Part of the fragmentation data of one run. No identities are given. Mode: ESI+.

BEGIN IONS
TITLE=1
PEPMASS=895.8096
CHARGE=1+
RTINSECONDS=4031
184.073 100
185.077 12
END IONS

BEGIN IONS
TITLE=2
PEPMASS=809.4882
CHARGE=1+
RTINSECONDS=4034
339.976 18
417.412 52
435.429 100
792.253 15
END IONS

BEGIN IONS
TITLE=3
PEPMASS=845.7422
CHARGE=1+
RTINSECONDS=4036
183.980 100
185.019 5
660.711 5
704.857 18
786.783 5
827.770 17
END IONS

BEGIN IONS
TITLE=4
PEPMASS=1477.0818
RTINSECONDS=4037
599.604 7
601.598 46
602.620 42
603.688 11
604.634 5
849.693 4
850.672 7
855.575 7
856.556 8
857.720 5
873.617 20
874.589 19
875.634 100
876.614 100
877.640 10
878.638 9
881.649 6
882.606 7
899.671 14
900.634 18
901.654 8
902.766 12
END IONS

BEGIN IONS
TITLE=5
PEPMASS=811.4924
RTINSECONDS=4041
340.167 6
341.972 27
417.510 46
419.499 40
435.509 100
436.472 58
437.474 77
627.787 5
751.570 17
752.760 4
793.427 7
794.453 20
END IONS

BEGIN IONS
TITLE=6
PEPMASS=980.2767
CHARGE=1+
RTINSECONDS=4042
147.066 29
149.045 81
167.055 7
207.032 22
209.012 7
221.084 76
225.043 54
239.095 23
265.019 6
266.999 28
281.051 100
285.010 37
299.062 62
324.986 13
326.966 21
341.017 73
344.976 23
355.070 32
359.028 51
400.984 19
415.036 15
418.995 6
END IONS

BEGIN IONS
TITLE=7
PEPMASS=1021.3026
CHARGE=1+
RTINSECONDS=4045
408.321 14
409.363 15
437.455 14
461.473 11
496.890 10
578.550 13
584.718 24
592.757 10
593.786 13
613.641 64
614.552 16
658.770 74
659.978 14
689.737 11
691.620 9
747.667 10
875.380 17
923.901 11
962.170 13
986.142 22
1002.931 100
1003.927 48
END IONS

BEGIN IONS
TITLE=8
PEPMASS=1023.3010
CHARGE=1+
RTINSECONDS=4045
493.805 40
505.465 26
507.598 30
521.599 24
616.859 27
625.583 26
749.823 24
766.952 34
781.723 29
782.827 24
806.788 22
877.053 23
881.966 22
925.932 22
938.992 27
970.128 25
977.346 27
984.996 22
988.121 24
1005.201 89
1006.052 100
1013.934 37
END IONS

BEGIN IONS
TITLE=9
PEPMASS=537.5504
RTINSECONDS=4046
444.539 12
446.538 7
462.543 52
463.542 22
464.568 7
481.727 41
483.553 100
520.624 4
END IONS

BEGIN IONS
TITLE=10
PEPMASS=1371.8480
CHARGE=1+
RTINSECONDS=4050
469.307 24
630.713 32
647.441 19
797.842 38
834.090 32
877.859 20
897.030 26
968.024 32
993.769 25
1004.947 28
1051.193 26
1063.908 24
1100.915 21
1124.536 27
1141.115 38
1229.156 22
1276.935 24
1311.381 100
1317.379 20
1325.721 49
1353.344 62
1354.083 53
END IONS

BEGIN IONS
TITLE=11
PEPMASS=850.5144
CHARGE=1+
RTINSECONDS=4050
146.982 33
184.073 100
185.076 5
645.617 17
667.599 12
791.591 50
END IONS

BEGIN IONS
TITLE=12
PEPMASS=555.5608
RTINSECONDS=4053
297.371 5
482.499 5
536.751 19
537.618 100
538.583 10
546.904 10
END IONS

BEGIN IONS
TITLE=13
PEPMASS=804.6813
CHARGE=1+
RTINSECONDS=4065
184.023 100
185.011 5
605.641 17
663.581 4
END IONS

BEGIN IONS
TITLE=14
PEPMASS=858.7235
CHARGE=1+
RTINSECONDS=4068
183.994 100
185.002 22
186.006 6
717.790 81
840.976 4
END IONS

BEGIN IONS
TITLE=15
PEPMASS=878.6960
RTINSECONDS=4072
146.982 19
184.073 100
673.648 27
695.630 20
819.623 91
878.697 27
END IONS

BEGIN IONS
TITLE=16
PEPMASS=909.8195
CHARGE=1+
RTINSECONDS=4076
184.073 100
185.077 20
186.078 10
283.019 11
765.576 7
END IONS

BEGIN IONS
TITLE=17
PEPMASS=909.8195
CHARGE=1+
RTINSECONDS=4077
283.068 18
552.744 15
579.739 35
605.697 21
606.998 17
607.733 17
608.591 16
624.669 20
625.600 73
627.690 19
649.667 66
650.736 35
653.711 27
824.791 70
827.790 16
849.833 20
850.773 29
851.710 39
865.988 15
891.027 27
891.968 100
892.879 76
END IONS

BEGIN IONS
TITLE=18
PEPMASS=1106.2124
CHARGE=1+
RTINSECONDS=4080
296.332 28
297.335 18
534.599 5
535.602 8
552.609 63
553.612 100
554.615 41
555.616 4
END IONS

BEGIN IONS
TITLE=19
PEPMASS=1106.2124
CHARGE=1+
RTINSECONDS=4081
552.951 100
553.611 99
554.356 32
END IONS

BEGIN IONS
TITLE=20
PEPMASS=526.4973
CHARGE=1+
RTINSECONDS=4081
268.300 1
269.304 1
296.330 1
297.335 1
507.571 1
526.498 100
END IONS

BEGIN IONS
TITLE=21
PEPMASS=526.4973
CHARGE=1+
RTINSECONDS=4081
508.513 100
509.443 62
END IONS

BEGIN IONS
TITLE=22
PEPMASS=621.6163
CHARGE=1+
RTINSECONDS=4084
127.029 18
141.075 33
155.068 45
169.105 46
183.207 47
197.193 35
211.170 35
225.228 45
239.233 61
253.240 25
281.321 31
297.367 58
309.310 74
347.423 85
365.430 100
379.425 58
397.436 18
435.507 73
592.768 18
593.862 17
602.731 19
603.724 41
END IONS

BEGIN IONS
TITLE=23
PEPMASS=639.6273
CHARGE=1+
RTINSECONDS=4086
144.988 5
158.029 7
172.976 20
201.089 33
219.175 6
243.070 4
313.297 18
433.211 7
579.500 4
583.365 10
595.690 4
604.626 6
621.644 100
622.497 16
END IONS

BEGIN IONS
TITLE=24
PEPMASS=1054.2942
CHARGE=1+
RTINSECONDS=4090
147.066 27
149.045 70
207.032 20
221.084 100
222.085 23
225.043 54
239.095 29
266.999 21
281.051 89
282.052 30
285.010 38
299.062 56
300.062 19
341.018 59
342.018 28
344.976 15
355.070 89
356.070 42
359.028 44
360.029 17
400.984 19
415.037 25
END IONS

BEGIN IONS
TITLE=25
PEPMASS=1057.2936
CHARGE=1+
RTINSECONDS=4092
147.066 24
149.045 77
150.044 22
207.032 23
221.084 100
222.085 24
225.043 43
239.095 25
281.051 78
282.052 35
283.049 30
285.009 28
299.061 61
300.063 24
341.018 34
342.018 27
343.015 30
355.070 65
356.070 54
357.068 37
359.028 31
415.036 19
END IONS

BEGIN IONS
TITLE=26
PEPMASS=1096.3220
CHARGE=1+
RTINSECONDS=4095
272.116 12
389.974 24
464.388 17
486.496 15
632.584 13
633.786 22
634.541 18
712.710 17
778.933 12
844.603 18
909.571 12
935.177 17
952.858 14
1003.140 18
1009.172 28
1035.188 40
1037.172 53
1038.098 46
1038.982 31
1061.184 45
1079.347 100
1080.283 43
END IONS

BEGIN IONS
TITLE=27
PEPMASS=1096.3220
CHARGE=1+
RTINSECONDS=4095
490.318 30
491.455 43
518.409 25
575.613 23
616.345 34
696.297 23
817.891 37
878.718 34
911.025 25
919.868 31
938.135 35
961.735 27
1007.239 22
1007.963 26
1034.213 23
1035.893 39
1036.834 43
1037.841 45
1039.133 25
1060.246 24
1078.277 100
1078.902 29
END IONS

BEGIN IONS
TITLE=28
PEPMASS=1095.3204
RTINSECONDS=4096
387.892 27
390.004 14
468.462 13
490.469 82
510.379 12
518.511 12
729.621 20
772.678 34
795.896 14
805.934 25
827.882 18
1006.034 15
1007.921 13
1022.076 20
1033.209 17
1034.935 21
1036.166 31
1037.005 17
1059.108 15
1059.954 44
1077.144 100
1078.086 79
END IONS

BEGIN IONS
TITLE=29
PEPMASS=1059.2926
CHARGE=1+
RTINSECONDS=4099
268.990 22
280.952 40
281.993 32
283.086 44
284.082 20
285.027 20
341.078 20
343.019 19
355.144 90
355.987 54
357.033 100
358.043 48
359.030 25
429.156 19
430.130 37
431.113 50
432.133 32
433.184 19
505.129 31
506.158 33
1041.131 28
1042.219 24
END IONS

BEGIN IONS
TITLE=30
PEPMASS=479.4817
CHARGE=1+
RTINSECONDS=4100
95.085 92
97.101 66
103.075 16
107.085 11
109.101 71
111.117 42
121.101 19
123.117 42
125.096 15
125.133 16
135.117 27
137.133 20
139.112 18
149.133 26
151.148 11
153.127 16
163.148 18
167.143 14
177.163 14
181.158 12
425.435 100
479.485 88
END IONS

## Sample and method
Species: Homo sapiens
Instrument: LTQ Orbitrap Velos
Sample: treatment: mock infection; method: lipidomics, positive mode; material: Calu-3 2B4 cells; time: 3 hours
Data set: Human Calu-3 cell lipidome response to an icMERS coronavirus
